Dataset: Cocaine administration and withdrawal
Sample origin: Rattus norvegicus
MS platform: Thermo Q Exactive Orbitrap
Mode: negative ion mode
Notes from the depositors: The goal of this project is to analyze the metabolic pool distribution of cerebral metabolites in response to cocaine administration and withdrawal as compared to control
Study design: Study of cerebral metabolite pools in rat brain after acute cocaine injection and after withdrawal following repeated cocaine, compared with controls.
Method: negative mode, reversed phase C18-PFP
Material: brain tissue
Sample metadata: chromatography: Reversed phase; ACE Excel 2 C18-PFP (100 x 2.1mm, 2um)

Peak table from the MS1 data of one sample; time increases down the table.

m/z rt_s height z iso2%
886.1 127 7.5e3 - -
260.2 128 2.7e4 - -
863.9 128 2.6e4 1 -
537.1 128 2.1e4 1 -
675.2 128 1.6e4 1 -
677.2 128 1.2e4 1 -
164.1 128 1.1e4 - -
448.9 128 7.6e3 - -
539.1 128 7.2e3 - -
765.1 128 7.1e3 - -
707.2 128 1.4e4 1 -
652.4 128 1.1e4 - -
424.0 128 8.8e3 - -
577.2 128 6.6e3 - -
607.1 128 5.6e3 - -
845.1 129 2.1e4 1 -
682.4 129 1.8e4 - -
288.2 129 1.5e4 1 -
546.1 129 1.1e4 - -
773.1 129 8.3e3 1 -
617.1 129 6.7e3 1 -
719.6 129 5.8e3 - -
735.2 129 2.5e4 - -
876.0 129 2.4e4 1 -
378.2 129 1.5e4 - -
705.2 129 1.0e4 - -
772.4 129 9.2e3 - -
231.1 129 6.4e3 - -
644.9 129 3.4e4 - -
945.0 129 2.5e4 1 -
795.0 129 1.9e4 - -
810.7 129 1.5e4 - -
737.3 129 1.4e4 1 -
454.2 129 1.4e4 - -
966.3 129 9.6e3 1 -
832.9 129 7.8e3 - -
774.8 129 7.1e3 - -
372.2 129 6.6e3 - -
194.1 130 3.9e4 1 -
796.0 130 2.9e4 - -
